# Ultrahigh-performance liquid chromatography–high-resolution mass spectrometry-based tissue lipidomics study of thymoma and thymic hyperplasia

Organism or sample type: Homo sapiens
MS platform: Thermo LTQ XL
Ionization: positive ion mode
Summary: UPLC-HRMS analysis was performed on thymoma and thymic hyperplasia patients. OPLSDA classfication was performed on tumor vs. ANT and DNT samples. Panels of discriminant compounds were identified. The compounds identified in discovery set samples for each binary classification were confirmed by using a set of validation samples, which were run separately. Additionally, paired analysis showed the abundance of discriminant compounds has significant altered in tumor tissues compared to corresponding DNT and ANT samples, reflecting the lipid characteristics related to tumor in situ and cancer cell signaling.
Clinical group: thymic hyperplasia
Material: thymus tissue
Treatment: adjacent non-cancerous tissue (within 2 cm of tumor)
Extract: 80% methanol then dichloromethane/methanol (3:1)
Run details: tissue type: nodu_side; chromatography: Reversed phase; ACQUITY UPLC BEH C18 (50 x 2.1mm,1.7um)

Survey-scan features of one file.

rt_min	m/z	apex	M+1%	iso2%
7.25	241.507	1.5e3	-	-
7.27	198.221	7.0e3	-	-
7.27	432.237	1.5e3	-	-
7.29	145.108	1.9e3	-	-
7.29	185.173	1.7e3	-	-
7.29	237.088	1.5e3	-	-
7.31	429.351	3.0e3	-	-
7.31	229.200	2.2e3	-	-
7.31	548.407	1.8e3	-	-
7.31	325.220	1.6e3	-	-
7.31	416.393	1.5e3	-	-
7.31	159.113	1.4e3	-	-
7.32	384.365	4.7e3	-	-
7.32	393.290	2.3e3	-	-
7.32	239.147	1.6e3	-	-
7.34	314.269	2.8e3	-	-
7.34	458.403	2.3e3	-	-
7.34	384.318	1.9e3	-	-
7.34	105.069	1.5e3	-	-
7.36	212.149	3.4e3	-	-
7.36	161.107	2.9e3	-	-
7.36	430.399	2.4e3	-	-
7.36	385.363	2.2e3	-	-
7.36	504.381	1.9e3	-	-
7.36	425.374	1.8e3	-	-
7.38	429.390	7.2e3	-	-
7.38	339.331	2.1e3	-	-
7.38	114.110	1.9e3	-	-
7.38	618.276	1.6e3	-	-
7.38	298.274	1.5e3	-	-
7.38	230.124	1.5e3	-	-
7.40	236.113	4.9e3	-	-
7.40	429.365	3.7e3	-	-
7.40	213.005	3.0e3	-	-
7.40	736.542	2.1e3	-	-
7.40	147.055	1.9e3	-	-
7.40	160.181	1.9e3	-	-
7.40	110.008	1.9e3	-	-
7.40	225.197	1.8e3	-	-
7.40	118.088	1.6e3	-	-
7.40	498.461	1.4e3	-	-
7.40	1111.657	1.4e3	-	-
7.41	429.361	3.4e3	-	-
7.41	432.280	1.7e3	-	-
7.41	198.137	1.5e3	-	-
7.41	890.252	1.4e3	-	-
7.41	241.517	1.4e3	-	-
7.43	429.424	6.5e3	-	-
7.43	429.382	3.2e3	-	-
7.43	430.395	2.4e3	-	-
7.43	384.401	2.1e3	-	-
7.43	786.599	2.0e3	-	-
7.43	362.327	1.7e3	-	-
7.45	338.333	4.7e3	-	-
7.45	428.384	2.3e3	-	-
7.45	257.109	1.5e3	-	-
7.47	221.060	4.3e3	-	-
7.47	384.322	4.0e3	-	-
7.47	339.336	2.1e3	-	-
7.47	144.982	2.1e3	-	-
7.47	124.058	1.7e3	-	-
7.47	431.419	1.7e3	-	-
7.47	334.908	1.6e3	-	-
7.47	455.419	1.6e3	-	-
7.49	198.219	6.9e3	-	-
7.49	124.087	1.6e3	-	-
7.49	172.097	1.6e3	-	-
7.49	198.299	1.4e3	-	-
7.49	139.058	1.4e3	-	-
7.50	429.377	5.0e3	-	-
7.50	158.097	1.4e3	-	-
7.52	200.089	4.9e3	-	-
7.52	384.370	3.6e3	-	-
7.52	160.133	2.4e3	-	-
7.52	274.258	2.4e3	-	-
7.52	128.082	1.7e3	-	-
7.54	152.071	3.6e3	-	-
7.54	831.547	1.9e3	-	-
7.54	295.004	1.8e3	-	-
7.54	302.306	1.6e3	-	-
7.54	272.259	1.5e3	-	-
7.54	373.342	1.5e3	-	-
7.54	461.272	1.4e3	-	-
7.56	156.150	4.0e3	-	-
7.56	190.106	1.8e3	-	-
7.56	271.227	1.5e3	-	-
7.58	198.216	6.7e3	-	-
7.58	432.414	1.9e3	-	-
7.58	570.421	1.8e3	-	-
7.59	239.149	1.7e3	-	-
7.59	429.345	1.6e3	-	-
7.59	831.212	1.6e3	-	-
7.61	194.118	5.5e3	-	-
7.61	257.110	1.6e3	-	-
7.61	185.173	1.5e3	-	-
7.61	179.064	1.4e3	-	-
7.63	429.437	2.5e3	-	-
7.63	875.574	2.1e3	-	-
7.65	429.376	3.5e3	-	-
7.65	467.301	1.7e3	-	-
7.65	402.377	1.5e3	-	-
7.67	310.311	1.8e3	-	-
7.67	270.316	1.5e3	-	-
7.69	259.966	5.5e3	-	-
7.69	385.364	2.6e3	-	-
7.69	151.061	2.4e3	-	-
7.69	430.399	2.2e3	-	-
7.69	504.381	2.1e3	-	-
7.69	802.198	1.7e3	-	-
7.69	188.128	1.5e3	-	-
7.69	294.207	1.4e3	-	-
7.70	198.221	6.3e3	-	-
7.72	110.008	2.0e3	-	-
7.72	144.982	1.5e3	-	-
7.74	146.117	3.1e3	-	-
7.74	136.021	1.6e3	-	-
7.74	213.019	1.6e3	-	-
7.76	200.092	4.8e3	-	-
7.76	384.385	2.1e3	-	-
7.76	156.138	2.1e3	-	-
7.76	780.645	1.7e3	-	-
7.78	190.106	2.1e3	-	-
7.78	618.310	1.7e3	-	-
7.78	429.445	1.5e3	-	-
7.78	846.555	1.4e3	-	-
7.79	319.304	1.5e3	-	-
7.79	462.874	1.5e3	-	-
7.81	385.342	3.8e3	-	-
7.81	212.149	3.4e3	-	-
7.81	159.113	1.6e3	-	-
7.81	237.097	1.6e3	-	-
7.83	429.379	4.2e3	-	-
7.83	429.367	2.9e3	-	-
7.83	471.451	2.0e3	-	-
7.83	172.097	1.7e3	-	-
7.83	128.082	1.5e3	-	-
7.83	373.342	1.5e3	-	-
7.85	275.213	5.2e3	-	-
7.85	326.378	1.7e3	-	-
7.85	272.259	1.6e3	-	-
7.87	296.186	3.1e3	-	-
7.87	339.335	2.4e3	-	-
7.89	141.113	6.0e3	-	-
7.89	152.071	4.3e3	-	-
7.89	279.094	2.6e3	-	-
7.89	243.989	1.7e3	-	-
7.89	781.638	1.5e3	-	-
7.89	198.143	1.5e3	-	-
7.89	325.221	1.5e3	-	-
7.90	113.071	3.4e3	-	-
7.90	428.384	2.6e3	-	-
7.90	323.175	2.2e3	-	-
7.90	334.909	2.1e3	-	-
7.90	296.259	1.8e3	-	-
7.92	618.320	1.8e3	-	-
7.92	112.050	1.5e3	-	-
7.92	139.058	1.4e3	-	-
7.94	429.432	4.0e3	-	-
7.94	355.368	1.9e3	-	-
7.94	352.321	1.6e3	-	-
7.96	428.392	2.9e3	-	-
7.96	230.124	2.1e3	-	-
7.96	112.095	1.8e3	-	-
7.98	200.086	3.9e3	-	-
7.98	476.306	2.0e3	-	-
7.98	144.081	2.0e3	-	-
7.98	398.987	1.7e3	-	-
7.99	338.327	4.9e3	-	-
7.99	384.384	3.0e3	-	-
7.99	430.395	2.5e3	-	-
7.99	384.308	2.2e3	-	-
8.01	198.223	7.2e3	-	-
8.01	875.577	2.5e3	-	-
8.01	105.042	2.2e3	-	-
8.01	661.643	1.8e3	-	-
8.01	385.365	1.6e3	-	-
8.03	231.117	5.7e3	-	-
8.03	178.037	3.2e3	-	-
8.03	966.123	2.1e3	-	-
8.03	330.264	2.1e3	-	-
8.03	144.982	1.9e3	-	-
8.03	790.559	1.7e3	-	-
8.03	488.393	1.5e3	-	-
8.03	241.533	1.4e3	-	-
8.03	124.075	1.4e3	-	-
8.05	256.264	3.2e3	-	-
8.05	487.039	1.7e3	-	-
8.05	128.107	1.7e3	-	-
8.05	144.066	1.6e3	-	-
8.05	846.227	1.5e3	-	-
8.05	274.258	1.5e3	-	-
8.07	200.091	4.3e3	-	-
8.07	663.453	1.8e3	-	-
8.07	736.542	1.7e3	-	-
8.08	127.086	2.0e3	-	-
8.08	179.064	1.7e3	-	-
8.08	318.943	1.7e3	-	-
8.08	391.273	1.6e3	-	-
8.10	385.342	3.6e3	-	-
8.10	151.096	3.6e3	-	-
8.10	142.050	2.0e3	-	-
8.10	471.379	1.7e3	-	-
8.10	163.133	1.5e3	-	-
8.10	177.038	1.4e3	-	-
8.12	384.364	4.3e3	-	-
8.12	236.113	3.9e3	-	-
8.12	413.382	2.6e3	-	-
8.12	137.107	1.5e3	-	-
8.12	185.173	1.4e3	-	-
8.12	147.055	1.4e3	-	-
8.14	338.330	5.8e3	-	-
8.14	274.018	2.7e3	-	-
8.14	786.598	2.4e3	-	-
8.14	457.444	2.0e3	-	-
8.14	235.181	1.9e3	-	-
8.14	197.128	1.7e3	-	-
8.14	171.070	1.6e3	-	-
8.14	429.242	1.5e3	-	-
8.16	494.565	3.1e3	-	-
8.16	241.539	1.8e3	-	-
8.16	198.140	1.4e3	-	-
8.16	472.446	1.4e3	-	-
8.18	156.150	3.0e3	-	-
8.18	548.407	2.3e3	-	-
8.18	145.108	1.9e3	-	-
8.18	225.197	1.7e3	-	-
8.18	220.935	1.5e3	-	-
8.18	315.479	1.4e3	-	-
8.18	255.945	1.4e3	-	-
8.19	200.088	4.8e3	-	-
8.19	338.321	3.2e3	-	-
8.19	430.419	2.4e3	-	-
8.19	458.402	2.4e3	-	-
8.19	136.062	2.3e3	-	-
8.19	265.144	2.2e3	-	-
8.19	159.113	2.0e3	-	-
8.19	816.539	2.0e3	-	-
8.19	115.086	1.7e3	-	-
8.19	682.488	1.6e3	-	-
8.21	328.285	2.3e3	-	-
8.21	370.295	2.0e3	-	-
8.21	339.332	1.8e3	-	-
8.21	114.110	1.8e3	-	-
8.21	498.462	1.6e3	-	-
8.23	209.154	3.3e3	-	-
8.23	384.401	1.9e3	-	-
8.23	116.126	1.4e3	-	-
8.25	338.323	3.0e3	-	-
8.25	201.009	2.9e3	-	-
8.25	684.203	2.3e3	-	-
8.25	302.306	2.2e3	-	-
8.25	213.018	2.1e3	-	-
8.25	429.444	2.1e3	-	-
8.25	103.094	1.7e3	-	-
8.25	191.023	1.4e3	-	-
8.27	284.333	2.8e3	-	-
8.27	295.004	2.3e3	-	-
8.28	171.992	5.9e3	-	-
8.28	429.367	2.6e3	-	-
8.28	352.321	1.7e3	-	-
8.28	523.599	1.6e3	-	-
8.30	200.091	4.4e3	-	-
8.30	282.222	1.6e3	-	-
8.30	179.064	1.4e3	-	-
8.32	161.071	2.3e3	-	-
8.32	319.304	2.0e3	-	-
8.32	384.313	1.7e3	-	-
8.32	444.423	1.6e3	-	-
8.32	388.253	1.5e3	-	-
8.32	518.455	1.5e3	-	-
8.34	425.374	2.0e3	-	-
8.34	127.086	1.9e3	-	-
8.34	760.586	1.9e3	-	-
8.34	765.641	1.8e3	-	-
8.34	330.928	1.6e3	-	-
8.34	224.957	1.4e3	-	-
8.36	137.071	2.0e3	-	-
8.37	200.090	4.8e3	-	-
8.37	966.203	2.3e3	-	-
8.37	526.896	1.5e3	-	-
8.39	200.088	4.8e3	-	-
8.39	800.351	2.6e3	-	-
8.39	132.113	2.1e3	-	-
8.39	229.200	2.0e3	-	-
8.39	127.123	2.0e3	-	-
8.39	494.570	1.6e3	-	-
8.39	104.115	1.6e3	-	-
8.39	241.554	1.4e3	-	-
8.41	432.237	2.4e3	-	-
8.41	159.149	2.2e3	-	-
8.41	432.414	2.0e3	-	-
8.41	105.042	1.5e3	-	-
8.41	185.173	1.5e3	-	-
8.41	210.197	1.5e3	-	-
8.43	430.419	2.8e3	-	-
8.43	115.086	2.1e3	-	-
8.43	429.448	1.8e3	-	-
8.43	467.302	1.6e3	-	-
8.45	663.451	2.4e3	-	-
8.45	495.569	1.9e3	-	-
8.45	482.369	1.6e3	-	-
8.45	257.109	1.6e3	-	-
8.45	660.640	1.5e3	-	-
8.45	237.088	1.4e3	-	-
8.47	431.418	2.6e3	-	-
8.47	875.573	2.0e3	-	-
8.47	188.128	1.6e3	-	-
8.48	300.202	2.5e3	-	-
8.48	429.441	2.1e3	-	-
8.48	618.371	2.0e3	-	-
8.48	213.019	1.7e3	-	-
8.50	129.102	3.6e3	-	-
8.50	738.624	2.0e3	-	-
8.50	388.253	1.8e3	-	-
8.52	890.252	1.8e3	-	-
8.52	362.326	1.8e3	-	-
8.54	195.123	7.1e3	-	-
8.54	339.334	2.3e3	-	-
8.54	384.401	2.2e3	-	-
8.54	272.259	1.9e3	-	-
8.54	461.272	1.6e3	-	-
8.54	147.055	1.6e3	-	-
8.54	357.356	1.5e3	-	-
8.56	526.394	1.5e3	-	-
8.57	429.376	3.8e3	-	-
8.57	429.366	2.8e3	-	-
8.57	429.437	2.6e3	-	-
8.57	204.123	1.7e3	-	-
8.57	160.181	1.7e3	-	-
8.57	438.347	1.5e3	-	-
8.59	132.065	1.9e3	-	-
8.61	200.092	4.9e3	-	-
8.61	197.128	1.7e3	-	-
8.63	178.037	4.2e3	-	-
8.63	523.600	2.4e3	-	-
8.63	230.124	1.6e3	-	-
8.65	161.108	2.7e3	-	-
8.65	384.314	2.1e3	-	-
8.65	155.129	1.4e3	-	-
8.66	205.087	2.9e3	-	-
8.66	144.065	2.2e3	-	-
8.66	105.042	1.6e3	-	-
8.66	274.257	1.5e3	-	-
8.68	618.366	1.8e3	-	-
8.70	416.373	1.9e3	-	-
8.70	428.340	1.8e3	-	-
8.70	458.403	1.6e3	-	-
8.70	498.461	1.5e3	-	-
8.70	355.368	1.4e3	-	-
8.72	429.427	4.3e3	-	-
8.72	152.947	2.8e3	-	-
8.72	384.401	2.0e3	-	-
8.72	124.087	2.0e3	-	-
8.72	385.365	1.8e3	-	-
8.72	487.039	1.7e3	-	-
8.72	258.171	1.4e3	-	-
8.72	319.304	1.4e3	-	-
8.74	444.424	2.0e3	-	-
8.74	270.316	1.8e3	-	-
8.74	357.355	1.5e3	-	-
8.74	352.321	1.4e3	-	-
8.76	161.071	4.2e3	-	-
8.76	618.381	1.9e3	-	-
8.76	127.086	1.8e3	-	-
8.76	429.451	1.8e3	-	-
8.76	472.447	1.6e3	-	-
8.77	198.220	7.3e3	-	-
8.77	966.216	2.6e3	-	-
8.77	243.989	1.9e3	-	-
8.77	296.259	1.9e3	-	-
8.77	110.008	1.8e3	-	-
8.77	191.023	1.6e3	-	-
8.79	117.138	5.1e3	-	-
8.79	146.118	3.1e3	-	-
8.79	179.064	2.1e3	-	-
8.79	339.326	1.9e3	-	-
8.81	384.325	3.9e3	-	-
8.81	384.372	3.6e3	-	-
8.81	128.070	3.1e3	-	-
8.81	875.573	2.5e3	-	-
8.81	323.175	2.3e3	-	-
8.81	114.110	1.9e3	-	-
8.81	520.333	1.6e3	-	-
8.83	384.369	4.8e3	-	-
8.83	298.275	1.9e3	-	-
8.83	738.624	1.8e3	-	-
8.83	319.304	1.5e3	-	-
8.85	846.224	1.8e3	-	-
8.85	177.030	1.6e3	-	-
8.85	237.087	1.6e3	-	-
8.85	355.368	1.6e3	-	-
8.85	116.126	1.6e3	-	-
8.85	239.148	1.4e3	-	-
8.85	325.066	1.4e3	-	-
8.86	432.237	2.0e3	-	-
8.86	301.126	1.9e3	-	-
8.86	494.431	1.8e3	-	-
8.86	198.139	1.7e3	-	-
8.86	467.301	1.7e3	-	-
8.86	132.065	1.5e3	-	-
